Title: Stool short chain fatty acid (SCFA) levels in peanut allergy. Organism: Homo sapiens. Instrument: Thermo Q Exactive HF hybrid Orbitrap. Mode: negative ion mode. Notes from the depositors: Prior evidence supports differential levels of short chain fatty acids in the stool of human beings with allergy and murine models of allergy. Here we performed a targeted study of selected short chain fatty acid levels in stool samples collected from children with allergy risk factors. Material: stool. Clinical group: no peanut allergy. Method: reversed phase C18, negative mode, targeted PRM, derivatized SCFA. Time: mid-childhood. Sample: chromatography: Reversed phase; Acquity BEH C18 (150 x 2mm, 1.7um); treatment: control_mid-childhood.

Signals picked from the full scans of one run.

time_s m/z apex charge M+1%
349 310.973 1.7e4 - -
349 224.921 1.6e4 - -
349 226.918 1.6e4 - -
349 311.168 1.4e4 - -
349 222.915 1.2e4 - -
349 328.951 1.2e4 - -
349 248.900 1.2e4 - -
349 200.165 1.0e4 - -
349 382.056 9.8e3 - -
349 227.982 2.1e4 - -
349 154.923 1.6e4 - -
349 277.877 1.4e4 - -
349 183.027 1.1e4 - -
349 407.991 8.0e3 - -
349 308.916 1.5e4 - -
349 356.831 9.6e3 - -
349 462.879 7.2e3 - -
350 185.042 8.5e3 - -
350 219.923 1.2e4 - -
350 411.063 1.2e4 - -
350 157.871 1.1e4 - -
350 227.038 1.0e4 - -
350 156.066 8.8e3 - -
350 490.234 6.4e3 - -
350 300.902 2.3e4 - -
350 218.982 1.1e4 - -
350 273.923 9.1e3 - -
350 159.981 8.9e3 - -
350 291.865 8.2e3 - -
350 256.038 6.1e3 - -
350 176.922 1.1e4 - -
350 264.909 5.8e3 - -
351 250.887 8.8e3 - -
351 390.892 6.0e3 - -
351 290.899 5.6e3 - -
351 489.871 5.2e3 - -
351 272.899 1.7e4 - -
351 166.943 8.9e3 - -
351 175.968 6.8e3 - -
351 324.859 6.5e3 - -
351 277.094 6.3e3 - -
351 182.896 6.3e3 - -
351 315.864 4.9e3 - -
351 324.882 4.8e3 - -
351 217.108 4.7e3 - -
351 287.913 4.4e3 - -
351 420.860 4.0e3 - -
351 447.177 9.8e3 - -
351 153.932 8.7e3 - -
351 224.913 6.2e3 - -
351 385.939 5.7e3 - -
352 309.870 1.1e4 - -
352 180.923 6.7e3 - -
352 365.889 5.7e3 - -
352 248.909 5.7e3 - -
352 401.885 5.6e3 - -
352 283.929 4.9e3 - -
352 157.871 7.5e3 - -
352 222.899 6.7e3 - -
352 267.909 1.2e4 - -
352 343.894 5.3e3 - -
353 339.908 1.0e4 - -
353 171.027 6.5e3 - -
353 250.047 5.8e3 - -
353 405.877 3.9e3 - -
353 235.862 1.1e4 - -
353 222.906 5.1e3 - -
353 222.983 4.5e3 - -
353 255.951 3.8e3 - -
353 303.938 4.3e3 - -
353 290.903 4.0e3 - -
353 327.860 3.9e3 - -
354 301.934 5.4e3 - -
354 320.886 4.9e3 - -
354 282.073 4.2e3 - -
354 323.901 6.7e3 - -
354 248.891 3.7e3 - -
354 172.936 4.7e3 - -
354 208.961 4.1e3 - -
355 279.955 1.2e4 - -
355 304.918 5.5e3 - -
355 164.035 4.3e3 - -
355 433.837 3.9e3 - -
355 252.099 5.7e3 - -
355 316.888 5.5e3 - -
355 244.154 4.5e3 - -
355 194.988 3.8e3 - -
355 321.904 7.7e3 - -
355 298.887 3.8e3 - -
355 180.929 7.0e3 - -
355 291.875 6.0e3 - -
355 377.844 4.6e3 - -
355 226.900 4.1e3 - -
355 294.985 4.1e3 - -
355 329.937 3.8e3 - -
356 352.872 8.1e3 - -
356 181.016 6.4e3 - -
356 207.984 5.4e3 - -
356 367.907 5.0e3 - -
356 155.931 4.4e3 - -
356 492.806 4.2e3 - -
356 393.850 4.1e3 - -
356 256.921 4.0e3 - -
356 159.869 4.0e3 - -
356 255.882 3.9e3 - -
356 196.885 6.3e3 - -
356 389.892 3.9e3 - -
356 160.982 3.7e3 - -
356 174.997 7.9e3 - -
356 316.906 7.1e3 - -
356 180.812 5.7e3 - -
356 218.970 5.4e3 - -
356 186.001 5.3e3 - -
356 236.912 5.0e3 - -
356 395.962 5.0e3 - -
356 464.879 4.7e3 - -
356 189.888 4.4e3 - -
356 168.980 3.8e3 - -
356 235.991 1.1e4 - -
356 157.871 9.8e3 - -
356 309.857 7.7e3 - -
356 375.844 5.4e3 - -
356 249.030 4.2e3 - -
356 240.903 3.8e3 - -
357 336.891 4.4e3 - -
357 469.119 5.7e3 - -
357 191.931 5.2e3 - -
357 355.126 4.1e3 - -
357 320.904 6.8e3 - -
357 180.923 5.9e3 - -
358 303.938 4.3e3 - -
358 298.942 4.3e3 - -
358 207.836 1.4e4 - -
358 205.839 1.3e4 - -
358 401.132 1.3e4 - -
358 235.861 1.0e4 - -
358 187.934 5.5e3 - -
358 162.982 4.1e3 - -
358 325.907 3.8e3 - -
358 172.929 5.5e3 - -
358 420.860 5.0e3 - -
359 229.937 5.7e3 - -
359 157.086 4.6e3 - -
359 237.907 4.4e3 - -
359 469.913 4.2e3 - -
359 283.929 3.9e3 - -
359 311.169 3.8e3 - -
359 302.899 1.2e4 - -
359 433.837 3.8e3 - -
359 341.089 2.2e4 1 15
359 301.918 1.5e4 - -
359 189.132 1.0e4 - -
359 291.074 8.0e3 - -
359 387.095 7.1e3 - -
359 341.906 4.6e3 - -
359 240.903 4.3e3 - -
359 257.819 4.2e3 - -
359 416.242 1.3e4 - -
359 250.047 5.8e3 - -
359 183.913 5.4e3 - -
359 314.851 5.1e3 - -
360 391.088 1.2e4 - -
360 276.922 4.2e3 - -
360 356.888 4.0e3 - -
360 337.079 4.0e3 - -
360 323.100 5.4e3 - -
360 405.067 4.1e3 - -
360 200.997 1.5e4 - -
360 159.869 4.1e3 - -
360 216.013 3.9e3 - -
360 342.948 3.8e3 - -
361 277.094 6.1e3 - -
361 324.943 4.2e3 - -
361 171.102 3.6e3 - -
361 293.126 9.8e3 - -
361 248.891 3.7e3 - -
361 492.806 4.0e3 - -
362 265.890 1.4e4 - -
362 307.856 8.3e3 - -
362 424.818 7.3e3 - -
362 369.906 6.8e3 - -
362 407.119 5.8e3 - -
362 319.888 4.7e3 - -
362 280.919 4.2e3 - -
362 187.873 4.1e3 - -
362 285.927 4.0e3 - -
362 303.932 3.9e3 - -
362 293.885 1.2e4 - -
362 157.872 9.7e3 - -
362 292.909 9.1e3 - -
362 254.906 5.5e3 - -
362 316.888 3.8e3 - -
362 256.921 3.7e3 - -
363 393.850 4.5e3 - -
363 154.932 4.3e3 - -
363 319.984 3.7e3 - -
363 289.890 3.7e3 - -
363 235.990 1.0e4 - -
363 174.996 7.5e3 - -
363 181.015 5.8e3 - -
